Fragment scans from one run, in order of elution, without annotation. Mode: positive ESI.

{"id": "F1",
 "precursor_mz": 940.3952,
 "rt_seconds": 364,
 "mz_array": [104.111, 272.140, 296.077, 361.235, 537.172, 553.188, 683.274, 691.209, 735.252, 791.882, 794.312, 802.326, 810.307, 940.382],
 "intensity_array": [23, 23, 178, 23, 23, 425, 68, 23, 57, 23, 1000, 57, 285, 331]}

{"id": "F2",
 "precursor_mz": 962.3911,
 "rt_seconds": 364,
 "mz_array": [104.111, 280.099, 361.227, 448.167, 537.214, 545.205, 705.276, 713.181, 735.241, 794.324, 802.290, 940.369, 959.388, 962.385],
 "intensity_array": [25, 17, 17, 25, 85, 17, 656, 25, 25, 282, 41, 41, 25, 1000]}

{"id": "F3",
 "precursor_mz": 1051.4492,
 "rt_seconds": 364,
 "mz_array": [537.214, 794.332, 1051.447],
 "intensity_array": [15, 518, 1000]}

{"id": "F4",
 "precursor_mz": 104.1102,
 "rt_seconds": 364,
 "mz_array": [42.037, 43.020, 44.050, 45.035, 45.934, 46.065, 48.058, 50.080, 56.051, 58.066, 59.073, 60.084, 88.077, 104.111],
 "intensity_array": [30, 25, 375, 260, 25, 25, 25, 25, 30, 809, 149, 1000, 30, 164]}

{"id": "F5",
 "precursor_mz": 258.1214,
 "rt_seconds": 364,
 "mz_array": [60.083, 71.075, 86.099, 98.987, 104.118, 125.005, 166.070, 184.081],
 "intensity_array": [166, 44, 556, 54, 1000, 762, 154, 268]}

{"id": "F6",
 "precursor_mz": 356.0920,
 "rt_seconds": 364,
 "mz_array": [60.083, 71.076, 86.100, 98.989, 104.111, 125.005, 166.069, 184.081],
 "intensity_array": [102, 41, 271, 41, 1000, 375, 97, 158]}

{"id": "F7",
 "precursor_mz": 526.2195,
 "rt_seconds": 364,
 "mz_array": [86.100, 104.110, 105.116, 162.948, 184.083, 192.967, 221.030, 240.121, 258.121, 259.131, 280.099, 397.662, 434.100, 448.114],
 "intensity_array": [47, 1000, 31, 31, 31, 47, 31, 31, 562, 31, 235, 47, 88, 47]}

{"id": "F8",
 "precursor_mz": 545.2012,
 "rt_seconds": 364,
 "mz_array": [86.099, 104.110, 221.023, 236.999, 258.118, 272.129, 280.103, 296.077, 297.083, 427.046, 486.119, 537.218, 538.228, 545.205],
 "intensity_array": [93, 1000, 154, 166, 123, 62, 840, 806, 93, 487, 239, 436, 93, 154]}

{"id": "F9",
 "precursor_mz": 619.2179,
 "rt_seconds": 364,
 "mz_array": [86.098, 104.108, 258.121, 280.099, 281.104, 310.140, 344.089, 362.103, 369.220, 456.086, 464.144, 523.219, 537.221, 601.200],
 "intensity_array": [76, 524, 743, 447, 101, 126, 159, 648, 101, 165, 228, 1000, 101, 101]}

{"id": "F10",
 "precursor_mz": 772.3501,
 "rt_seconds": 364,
 "mz_array": [258.121, 515.232],
 "intensity_array": [130, 1000]}

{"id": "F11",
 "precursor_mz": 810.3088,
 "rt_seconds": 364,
 "mz_array": [104.108, 258.118, 296.079, 361.221, 515.232, 553.192, 810.307],
 "intensity_array": [30, 49, 381, 28, 285, 1000, 403]}

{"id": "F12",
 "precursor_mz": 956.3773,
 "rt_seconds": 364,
 "mz_array": [104.108, 296.069, 450.067, 537.208, 553.188, 573.219, 699.247, 707.189, 751.225, 794.352, 796.318, 807.820, 810.315, 956.369],
 "intensity_array": [27, 71, 18, 36, 366, 18, 124, 18, 66, 18, 18, 18, 260, 1000]}

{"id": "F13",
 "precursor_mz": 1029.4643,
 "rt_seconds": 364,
 "mz_array": [258.123, 361.229, 515.235, 699.243, 707.181, 751.248, 764.410, 772.345, 794.340, 810.307, 875.438, 956.378, 1029.461],
 "intensity_array": [63, 31, 985, 63, 31, 31, 31, 844, 31, 31, 31, 246, 1000]}

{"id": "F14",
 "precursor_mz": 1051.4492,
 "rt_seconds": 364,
 "mz_array": [537.214, 794.328, 1051.447],
 "intensity_array": [19, 506, 1000]}

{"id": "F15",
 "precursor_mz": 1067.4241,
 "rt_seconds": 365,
 "mz_array": [537.221, 794.328, 810.303, 1051.451, 1067.429],
 "intensity_array": [24, 535, 212, 1000, 252]}

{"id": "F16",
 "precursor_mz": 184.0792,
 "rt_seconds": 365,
 "mz_array": [42.035, 45.037, 56.052, 60.082, 71.081, 80.973, 83.005, 86.102, 98.987, 101.011, 104.112, 111.009, 125.007, 166.074],
 "intensity_array": [22, 87, 44, 109, 109, 44, 44, 719, 287, 44, 66, 87, 1000, 44]}

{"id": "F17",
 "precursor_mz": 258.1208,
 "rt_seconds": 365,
 "mz_array": [45.035, 60.083, 71.075, 86.099, 98.987, 104.118, 125.005, 166.069, 184.081],
 "intensity_array": [22, 198, 51, 589, 63, 1000, 770, 160, 292]}

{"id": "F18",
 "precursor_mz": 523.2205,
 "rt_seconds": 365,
 "mz_array": [60.083, 71.075, 86.099, 98.986, 104.111, 125.003, 166.070, 184.080, 310.140, 464.141, 523.219],
 "intensity_array": [91, 36, 262, 50, 1000, 298, 94, 153, 35, 22, 36]}

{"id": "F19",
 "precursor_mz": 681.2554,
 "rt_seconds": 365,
 "mz_array": [86.100, 104.114, 240.110, 250.230, 258.121, 280.103, 310.125, 362.128, 369.211, 424.143, 464.147, 523.225, 537.211, 567.182],
 "intensity_array": [286, 428, 286, 286, 286, 1000, 714, 286, 286, 428, 714, 816, 782, 286]}

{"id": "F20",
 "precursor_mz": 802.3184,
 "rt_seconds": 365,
 "mz_array": [104.110, 280.101, 296.072, 297.076, 310.130, 361.221, 427.051, 486.128, 537.218, 545.202, 553.195, 794.336, 795.327, 802.318],
 "intensity_array": [84, 120, 191, 34, 34, 34, 34, 175, 172, 406, 281, 347, 51, 1000]}

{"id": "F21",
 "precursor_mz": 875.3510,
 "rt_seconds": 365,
 "mz_array": [104.110, 189.937, 196.954, 258.116, 361.229, 537.215, 545.221, 553.212, 751.225, 784.213, 794.324, 795.343, 802.314, 810.319],
 "intensity_array": [150, 50, 50, 100, 150, 307, 200, 100, 100, 100, 1000, 150, 406, 150]}

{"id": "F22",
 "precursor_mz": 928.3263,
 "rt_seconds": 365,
 "mz_array": [62.009, 75.036, 90.054, 104.104, 105.032, 138.129, 149.125, 167.888, 537.224, 751.233, 794.336, 796.346, 811.311, 928.320],
 "intensity_array": [144, 144, 144, 144, 144, 144, 144, 144, 433, 289, 722, 289, 289, 1000]}

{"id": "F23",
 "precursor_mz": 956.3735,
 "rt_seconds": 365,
 "mz_array": [104.110, 166.210, 232.889, 537.224, 699.254, 707.177, 751.210, 794.360, 795.335, 810.271, 818.292, 928.354, 953.425, 956.383],
 "intensity_array": [29, 14, 14, 57, 190, 43, 101, 29, 29, 120, 43, 29, 29, 1000]}

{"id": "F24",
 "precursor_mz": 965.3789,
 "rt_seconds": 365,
 "mz_array": [46.076, 104.105, 151.969, 163.158, 361.229, 537.211, 699.247, 708.262, 751.210, 794.344, 810.311, 879.326, 956.370, 965.374],
 "intensity_array": [38, 77, 38, 38, 77, 77, 77, 193, 115, 115, 154, 77, 433, 1000]}

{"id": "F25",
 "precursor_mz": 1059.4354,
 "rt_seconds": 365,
 "mz_array": [68.001, 156.178, 162.993, 324.845, 361.224, 545.208, 794.309, 802.314, 810.291, 811.323, 965.322, 1051.461, 1052.454, 1059.428],
 "intensity_array": [44, 44, 44, 88, 88, 88, 176, 531, 316, 88, 132, 255, 88, 1000]}

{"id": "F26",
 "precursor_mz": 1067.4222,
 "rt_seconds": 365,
 "mz_array": [296.074, 553.198, 810.307, 1059.437, 1067.425],
 "intensity_array": [41, 126, 834, 36, 1000]}

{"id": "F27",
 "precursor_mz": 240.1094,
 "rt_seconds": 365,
 "mz_array": [43.002, 57.035, 60.083, 73.030, 86.100, 98.987, 107.084, 113.996, 125.000, 133.035, 155.089, 156.983, 178.186, 181.036],
 "intensity_array": [333, 333, 333, 333, 1000, 667, 333, 333, 1000, 333, 333, 667, 667, 1000]}

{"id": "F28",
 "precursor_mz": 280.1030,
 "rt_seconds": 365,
 "mz_array": [86.099, 104.111, 221.028],
 "intensity_array": [244, 771, 1000]}

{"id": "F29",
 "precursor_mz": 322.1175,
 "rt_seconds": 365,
 "mz_array": [60.082, 75.029, 84.047, 86.096, 90.038, 104.110, 112.043, 113.076, 129.073, 130.055, 159.084, 176.046, 221.028, 280.103],
 "intensity_array": [29, 57, 170, 196, 479, 902, 43, 43, 43, 335, 57, 352, 1000, 57]}

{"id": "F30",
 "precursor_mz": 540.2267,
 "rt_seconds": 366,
 "mz_array": [104.111, 120.083, 176.046, 221.030, 222.028, 224.028, 258.116, 275.694, 280.099, 281.099, 282.101, 283.106, 309.131, 522.232],
 "intensity_array": [437, 150, 225, 225, 150, 150, 225, 150, 1000, 1000, 825, 706, 225, 225]}

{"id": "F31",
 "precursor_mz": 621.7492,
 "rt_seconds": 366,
 "mz_array": [74.901, 86.092, 104.108, 221.028, 258.121, 280.101, 281.113, 282.106, 315.184, 448.152, 457.086, 537.215, 538.231, 544.195],
 "intensity_array": [108, 54, 215, 161, 108, 1000, 161, 108, 108, 269, 108, 449, 215, 108]}

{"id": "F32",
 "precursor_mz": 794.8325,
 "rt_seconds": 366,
 "mz_array": [104.108, 221.028, 280.103, 281.102, 361.219, 537.221, 538.225],
 "intensity_array": [104, 27, 342, 23, 38, 1000, 350]}

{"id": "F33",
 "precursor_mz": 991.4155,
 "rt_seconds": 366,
 "mz_array": [104.112, 221.024, 280.103, 537.218, 538.218, 734.311, 794.340, 795.339, 991.424],
 "intensity_array": [35, 35, 162, 606, 365, 355, 1000, 504, 963]}

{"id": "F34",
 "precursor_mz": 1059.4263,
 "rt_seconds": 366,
 "mz_array": [104.108, 160.919, 361.232, 537.218, 718.065, 734.311, 794.332, 795.343, 801.315, 802.326, 810.303, 991.433, 1051.443, 1059.432],
 "intensity_array": [73, 37, 73, 73, 73, 184, 420, 73, 73, 877, 110, 449, 147, 1000]}

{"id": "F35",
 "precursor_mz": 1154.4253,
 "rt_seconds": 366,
 "mz_array": [45.023, 104.108, 168.085, 190.158, 204.235, 474.762, 794.372, 801.335, 802.302, 897.346, 1008.386, 1051.242, 1058.422, 1059.419],
 "intensity_array": [500, 500, 250, 250, 250, 500, 500, 500, 750, 1000, 500, 500, 1000, 1000]}

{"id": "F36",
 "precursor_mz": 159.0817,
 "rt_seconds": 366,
 "mz_array": [43.057, 68.051, 70.068, 113.075, 114.062],
 "intensity_array": [41, 34, 1000, 55, 21]}

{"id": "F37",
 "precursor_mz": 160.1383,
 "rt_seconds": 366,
 "mz_array": [43.019, 44.050, 45.058, 55.056, 58.068, 59.051, 60.082, 70.068, 71.069, 83.051, 101.062, 160.137],
 "intensity_array": [112, 77, 33, 1000, 63, 335, 727, 72, 46, 401, 393, 31]}

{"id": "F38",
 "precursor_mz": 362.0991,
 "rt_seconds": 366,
 "mz_array": [60.081, 71.074, 86.099, 104.110, 125.005, 166.069, 179.024, 184.080, 228.983, 266.107, 266.999, 285.010, 344.089, 362.095],
 "intensity_array": [106, 100, 1000, 267, 202, 407, 146, 282, 149, 281, 229, 557, 598, 403]}

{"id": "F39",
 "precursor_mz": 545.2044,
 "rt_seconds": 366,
 "mz_array": [86.100, 104.108, 166.070, 266.109, 266.997, 280.099, 285.012, 296.072, 344.089, 362.098, 427.048, 486.125, 537.218, 545.205],
 "intensity_array": [517, 611, 214, 214, 270, 390, 295, 584, 944, 500, 1000, 789, 275, 272]}

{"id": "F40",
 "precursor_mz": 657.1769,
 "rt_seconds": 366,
 "mz_array": [86.099, 104.107, 236.999, 280.101, 296.074, 340.994, 369.203, 399.053, 400.053, 427.060, 486.128, 502.107, 538.235, 561.173],
 "intensity_array": [171, 171, 114, 171, 228, 114, 171, 114, 1000, 171, 171, 171, 171, 285]}

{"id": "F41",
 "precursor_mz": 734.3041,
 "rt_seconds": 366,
 "mz_array": [104.111, 280.106, 361.221, 477.196, 537.215, 545.195, 734.311],
 "intensity_array": [131, 406, 26, 215, 1000, 60, 345]}

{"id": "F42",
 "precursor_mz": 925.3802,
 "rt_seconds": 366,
 "mz_array": [104.111, 132.103, 221.030, 280.101, 388.215, 477.184, 537.208, 647.164, 668.244, 728.310, 734.300, 736.251, 750.266, 925.380],
 "intensity_array": [187, 31, 62, 473, 62, 168, 503, 219, 124, 155, 243, 62, 284, 1000]}

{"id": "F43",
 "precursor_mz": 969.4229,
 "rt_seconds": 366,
 "mz_array": [93.920, 104.105, 150.938, 207.093, 211.057, 212.251, 361.229, 537.231, 712.303, 735.248, 750.282, 794.320, 925.402, 969.422],
 "intensity_array": [25, 49, 25, 25, 25, 25, 25, 74, 74, 49, 74, 1000, 99, 787]}

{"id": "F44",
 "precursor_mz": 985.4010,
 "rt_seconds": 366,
 "mz_array": [104.114, 201.768, 203.220, 207.783, 258.118, 282.784, 537.198, 728.280, 751.217, 794.328, 810.311, 969.435, 982.316, 985.410],
 "intensity_array": [31, 15, 15, 15, 46, 31, 31, 195, 46, 152, 61, 76, 31, 1000]}

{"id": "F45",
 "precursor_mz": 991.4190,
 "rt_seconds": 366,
 "mz_array": [104.108, 280.099, 477.190, 537.228, 734.315, 794.328, 802.322, 816.327, 985.424, 991.410],
 "intensity_array": [31, 31, 23, 73, 390, 1000, 23, 23, 38, 933]}

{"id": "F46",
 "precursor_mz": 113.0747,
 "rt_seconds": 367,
 "mz_array": [41.002, 42.034, 43.053, 44.016, 46.955, 47.908, 68.057, 69.028, 70.068, 78.039, 79.034, 81.060, 86.064, 96.061],
 "intensity_array": [400, 400, 200, 171, 171, 171, 200, 200, 1000, 400, 200, 200, 200, 200]}

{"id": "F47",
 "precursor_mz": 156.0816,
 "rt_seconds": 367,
 "mz_array": [56.050, 66.036, 68.051, 81.048, 82.054, 83.063, 93.049, 95.063, 110.075],
 "intensity_array": [96, 23, 49, 82, 231, 708, 390, 85, 1000]}

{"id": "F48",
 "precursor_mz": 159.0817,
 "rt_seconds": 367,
 "mz_array": [43.054, 68.052, 70.067, 83.062, 86.062, 93.047, 110.075, 113.075],
 "intensity_array": [45, 35, 1000, 33, 26, 23, 69, 31]}

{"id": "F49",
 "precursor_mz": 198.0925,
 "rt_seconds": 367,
 "mz_array": [41.047, 54.986, 56.967, 70.066, 71.058, 71.954, 81.045, 86.062, 96.997, 98.980, 110.985, 113.073, 138.973, 153.067],
 "intensity_array": [83, 166, 83, 622, 83, 166, 83, 83, 83, 1000, 83, 166, 166, 487]}

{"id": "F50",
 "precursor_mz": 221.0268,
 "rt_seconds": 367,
 "mz_array": [76.026, 86.100, 88.949, 93.070, 96.016, 98.021, 98.975, 104.118, 106.060, 115.056, 124.019, 153.066, 189.109, 204.120],
 "intensity_array": [500, 500, 500, 500, 1000, 500, 500, 500, 500, 500, 1000, 1000, 1000, 1000]}

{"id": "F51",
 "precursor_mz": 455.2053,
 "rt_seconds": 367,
 "mz_array": [86.099, 104.110, 221.026, 280.103],
 "intensity_array": [23, 237, 403, 1000]}

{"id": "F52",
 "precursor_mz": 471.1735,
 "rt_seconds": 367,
 "mz_array": [86.099, 104.110, 214.059, 221.026, 237.008, 258.118, 261.885, 277.040, 280.101, 296.072, 307.061, 317.108, 338.063, 412.097],
 "intensity_array": [42, 1000, 84, 265, 42, 63, 42, 42, 438, 160, 42, 42, 42, 170]}

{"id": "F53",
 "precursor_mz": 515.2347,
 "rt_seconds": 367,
 "mz_array": [104.111, 258.121],
 "intensity_array": [210, 1000]}

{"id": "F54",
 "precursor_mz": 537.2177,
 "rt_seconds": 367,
 "mz_array": [104.110, 221.028, 280.103, 537.218],
 "intensity_array": [96, 71, 1000, 26]}

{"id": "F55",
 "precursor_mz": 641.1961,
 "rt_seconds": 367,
 "mz_array": [104.111, 221.032, 280.101, 384.084, 486.132, 537.224, 545.208],
 "intensity_array": [73, 64, 1000, 110, 24, 44, 36]}

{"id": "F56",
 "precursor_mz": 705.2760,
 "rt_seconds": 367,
 "mz_array": [70.093, 104.111, 175.084, 207.135, 221.032, 258.123, 280.110, 361.235, 384.078, 448.167, 456.092, 537.211, 545.208, 705.273],
 "intensity_array": [29, 177, 29, 29, 59, 88, 579, 59, 118, 1000, 88, 529, 147, 917]}

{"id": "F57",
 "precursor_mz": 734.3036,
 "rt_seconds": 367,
 "mz_array": [104.110, 207.210, 221.026, 280.103, 361.229, 448.164, 456.098, 477.190, 537.211, 545.172, 705.254, 734.304],
 "intensity_array": [150, 25, 25, 546, 33, 43, 25, 189, 1000, 41, 33, 370]}

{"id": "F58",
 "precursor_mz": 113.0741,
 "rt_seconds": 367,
 "mz_array": [41.041, 42.041, 43.058, 44.017, 49.947, 53.016, 69.034, 70.067, 79.032, 81.055, 83.008, 84.065, 84.999, 96.087],
 "intensity_array": [53, 62, 62, 53, 62, 62, 124, 1000, 62, 62, 62, 62, 62, 124]}

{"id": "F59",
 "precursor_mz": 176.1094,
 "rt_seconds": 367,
 "mz_array": [70.067, 113.075],
 "intensity_array": [1000, 136]}

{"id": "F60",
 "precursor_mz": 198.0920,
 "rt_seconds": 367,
 "mz_array": [70.068, 98.976, 113.073, 114.057, 153.072],
 "intensity_array": [1000, 52, 175, 27, 59]}

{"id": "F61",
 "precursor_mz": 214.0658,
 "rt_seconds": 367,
 "mz_array": [44.050, 54.006, 56.969, 70.069, 71.065, 79.987, 82.029, 84.079, 95.066, 96.083, 97.989, 98.979, 151.021, 153.036],
 "intensity_array": [250, 250, 250, 750, 250, 250, 250, 250, 500, 250, 250, 500, 1000, 1000]}

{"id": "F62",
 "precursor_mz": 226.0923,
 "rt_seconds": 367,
 "mz_array": [45.033, 60.083, 67.983, 71.074, 80.977, 86.098, 96.081, 98.986, 104.111, 122.988, 124.014, 125.002, 166.068, 167.015],
 "intensity_array": [54, 54, 27, 239, 27, 1000, 27, 132, 73, 286, 106, 527, 358, 328]}

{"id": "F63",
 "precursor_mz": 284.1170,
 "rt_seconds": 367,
 "mz_array": [60.082, 70.066, 71.073, 86.099, 101.042, 104.109, 125.003, 151.000, 166.068, 184.076, 207.032, 225.036, 266.109, 284.116],
 "intensity_array": [176, 98, 127, 1000, 409, 99, 913, 63, 470, 261, 172, 63, 337, 173]}

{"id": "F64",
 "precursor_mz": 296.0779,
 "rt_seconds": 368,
 "mz_array": [60.082, 71.075, 86.098, 104.109, 236.997],
 "intensity_array": [21, 23, 353, 1000, 54]}

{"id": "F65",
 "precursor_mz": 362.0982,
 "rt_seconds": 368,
 "mz_array": [60.082, 71.073, 86.098, 104.111, 125.003, 166.068, 179.024, 184.081, 228.981, 266.107, 266.999, 285.010, 344.084, 362.095],
 "intensity_array": [78, 75, 1000, 250, 151, 429, 173, 228, 152, 284, 287, 524, 618, 452]}

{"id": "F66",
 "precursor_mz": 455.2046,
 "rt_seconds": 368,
 "mz_array": [86.099, 104.109, 221.025, 280.105],
 "intensity_array": [69, 211, 322, 1000]}

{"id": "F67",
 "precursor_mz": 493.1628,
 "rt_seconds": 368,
 "mz_array": [86.100, 104.109, 220.078, 221.030, 236.997, 280.103, 296.074],
 "intensity_array": [38, 471, 38, 251, 450, 605, 1000]}

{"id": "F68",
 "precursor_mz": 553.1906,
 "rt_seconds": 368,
 "mz_array": [104.109, 237.001, 296.076],
 "intensity_array": [174, 105, 1000]}

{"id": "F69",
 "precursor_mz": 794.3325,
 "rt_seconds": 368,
 "mz_array": [73.046, 74.922, 86.096, 104.109, 214.079, 221.019, 237.008, 280.101, 296.079, 361.226, 537.217, 553.191, 734.276, 794.328],
 "intensity_array": [17, 17, 17, 122, 17, 17, 97, 147, 332, 67, 751, 34, 67, 1000]}

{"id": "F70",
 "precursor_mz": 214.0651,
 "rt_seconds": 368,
 "mz_array": [56.968, 58.032, 67.044, 70.062, 71.071, 75.913, 83.063, 84.065, 95.064, 109.070, 110.075, 121.046, 124.014, 153.043],
 "intensity_array": [500, 500, 500, 500, 1000, 500, 500, 500, 500, 500, 1000, 500, 500, 1000]}

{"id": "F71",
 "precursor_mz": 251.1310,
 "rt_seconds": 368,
 "mz_array": [56.050, 70.069, 76.029, 84.047, 85.033, 86.066, 86.992, 105.003, 114.062, 130.053, 142.038, 152.079, 196.972, 223.988],
 "intensity_array": [94, 94, 94, 1000, 94, 94, 94, 140, 140, 245, 140, 187, 234, 589]}

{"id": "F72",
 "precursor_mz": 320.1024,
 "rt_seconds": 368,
 "mz_array": [58.995, 68.051, 76.022, 84.047, 86.991, 88.025, 96.049, 114.059, 142.051, 144.013, 159.114, 162.027, 179.056, 191.058],
 "intensity_array": [114, 406, 555, 316, 114, 717, 114, 1000, 683, 229, 172, 450, 172, 172]}

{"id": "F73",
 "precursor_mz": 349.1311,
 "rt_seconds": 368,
 "mz_array": [76.023, 84.047, 114.039, 116.021, 130.053, 142.036, 144.016, 147.085, 162.024, 170.031, 171.084, 199.058, 227.056, 245.065],
 "intensity_array": [279, 529, 64, 64, 528, 944, 64, 64, 143, 478, 1000, 101, 87, 184]}

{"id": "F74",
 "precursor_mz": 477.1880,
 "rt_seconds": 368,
 "mz_array": [86.096, 104.109, 221.025, 280.103],
 "intensity_array": [56, 264, 333, 1000]}

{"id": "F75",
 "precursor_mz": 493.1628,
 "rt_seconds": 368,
 "mz_array": [67.917, 86.098, 91.961, 104.107, 105.107, 127.083, 142.048, 220.072, 221.027, 237.001, 258.127, 280.110, 296.076, 415.980],
 "intensity_array": [26, 77, 26, 435, 26, 26, 26, 51, 264, 232, 51, 692, 1000, 51]}

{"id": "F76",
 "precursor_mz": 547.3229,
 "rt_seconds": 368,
 "mz_array": [103.880, 104.115, 120.152, 183.097, 220.082, 236.995, 280.108, 296.076, 354.238, 365.204, 400.252, 529.312, 530.285, 547.323],
 "intensity_array": [39, 39, 39, 39, 78, 78, 78, 116, 116, 78, 78, 78, 78, 1000]}

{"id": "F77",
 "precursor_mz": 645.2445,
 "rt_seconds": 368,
 "mz_array": [79.953, 104.112, 118.889, 166.135, 166.937, 191.050, 196.067, 258.120, 280.098, 396.054, 448.152, 477.196, 547.333, 645.252],
 "intensity_array": [30, 91, 30, 30, 30, 60, 30, 60, 1000, 60, 568, 151, 151, 151]}

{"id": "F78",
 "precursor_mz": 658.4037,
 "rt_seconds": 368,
 "mz_array": [72.087, 84.086, 104.112, 121.118, 226.166, 244.177, 258.118, 280.098, 302.148, 448.173, 456.341, 477.190, 504.294, 658.398],
 "intensity_array": [37, 19, 37, 19, 37, 209, 56, 75, 56, 37, 37, 37, 75, 1000]}

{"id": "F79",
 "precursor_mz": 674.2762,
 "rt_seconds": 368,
 "mz_array": [86.098, 103.847, 104.109, 140.936, 220.080, 221.027, 228.174, 244.171, 258.125, 279.238, 280.108, 477.184, 499.126, 658.402],
 "intensity_array": [51, 25, 76, 25, 25, 76, 25, 25, 51, 25, 1000, 437, 51, 227]}

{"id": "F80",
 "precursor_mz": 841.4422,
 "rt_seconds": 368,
 "mz_array": [104.107, 105.940, 280.096, 477.193, 674.379, 823.433, 838.898, 841.440],
 "intensity_array": [9, 9, 18, 13, 9, 13, 9, 1000]}

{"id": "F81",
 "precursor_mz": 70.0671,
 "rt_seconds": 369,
 "mz_array": [41.016, 42.039, 43.022, 44.064, 44.991, 49.153, 51.796, 52.009, 52.838, 53.532, 54.013, 54.484, 67.936, 70.069],
 "intensity_array": [214, 250, 214, 214, 214, 250, 214, 214, 214, 250, 214, 250, 250, 1000]}

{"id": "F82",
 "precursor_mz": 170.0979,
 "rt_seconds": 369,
 "mz_array": [56.049, 67.043, 68.051, 81.045, 82.067, 83.063, 95.062, 96.070, 97.078, 107.060, 109.077, 124.089, 125.074],
 "intensity_array": [94, 43, 109, 137, 20, 448, 99, 431, 140, 27, 211, 1000, 44]}

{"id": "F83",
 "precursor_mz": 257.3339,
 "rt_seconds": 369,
 "mz_array": [56.050, 60.083, 71.075, 83.063, 86.098, 96.069, 98.986, 104.110, 124.092, 125.003, 166.067, 184.078],
 "intensity_array": [21, 93, 34, 27, 259, 34, 49, 1000, 74, 435, 100, 117]}

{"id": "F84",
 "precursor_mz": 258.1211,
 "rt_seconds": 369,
 "mz_array": [60.083, 86.099, 98.986, 104.111, 125.003, 166.069, 184.081],
 "intensity_array": [67, 262, 22, 1000, 352, 54, 105]}

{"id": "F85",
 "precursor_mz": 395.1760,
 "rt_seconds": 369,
 "mz_array": [60.081, 71.076, 86.099, 98.985, 104.110, 125.005, 166.069, 184.080, 220.068],
 "intensity_array": [49, 27, 239, 23, 1000, 277, 76, 85, 26]}

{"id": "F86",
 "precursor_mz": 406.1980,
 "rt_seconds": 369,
 "mz_array": [70.067, 84.048, 116.073, 126.058, 138.056, 144.072, 186.079, 203.120, 204.092, 220.076, 266.098, 286.117, 309.123, 349.163],
 "intensity_array": [400, 400, 1000, 1000, 400, 400, 600, 800, 800, 400, 400, 400, 400, 400]}

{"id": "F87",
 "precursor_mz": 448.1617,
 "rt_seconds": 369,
 "mz_array": [86.096, 104.111, 191.051, 198.981, 221.026, 280.101, 301.152, 435.034],
 "intensity_array": [56, 342, 34, 45, 525, 1000, 22, 22]}

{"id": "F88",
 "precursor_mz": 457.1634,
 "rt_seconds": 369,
 "mz_array": [86.096, 104.108, 167.987, 198.987, 200.047, 209.108, 220.068, 221.024, 223.038, 260.030, 280.096, 281.111, 282.106, 288.079],
 "intensity_array": [102, 835, 102, 203, 102, 102, 102, 415, 102, 254, 1000, 153, 203, 102]}

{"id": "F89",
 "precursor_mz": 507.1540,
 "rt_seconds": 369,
 "mz_array": [94.117, 104.114, 123.005, 127.034, 153.012, 162.801, 163.076, 211.027, 231.057, 280.096, 282.104, 361.136, 378.103, 432.129],
 "intensity_array": [400, 200, 200, 200, 200, 200, 200, 400, 400, 1000, 400, 400, 600, 600]}

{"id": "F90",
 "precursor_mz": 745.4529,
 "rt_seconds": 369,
 "mz_array": [94.862, 258.134, 275.160, 280.096, 307.317, 340.195, 344.175, 361.069, 362.930, 432.114, 481.902, 609.458, 638.250, 745.447],
 "intensity_array": [91, 46, 46, 46, 46, 46, 46, 46, 46, 46, 46, 91, 91, 1000]}

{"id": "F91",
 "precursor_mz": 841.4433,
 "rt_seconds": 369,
 "mz_array": [280.089, 526.790, 745.462, 841.445],
 "intensity_array": [10, 10, 20, 1000]}

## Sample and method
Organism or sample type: Homo sapiens
Mass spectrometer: ABI Sciex 6600 TripleTOF
Genotype: YEATS6 knockdown
Material: breast cancer cells
Strain: MCF-7
Run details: sample source: MCF-7 cell; chromatography: Reversed phase; ACQUITY UPLC BEH Amide (100 x 2.1mm,1.7um)
Dataset: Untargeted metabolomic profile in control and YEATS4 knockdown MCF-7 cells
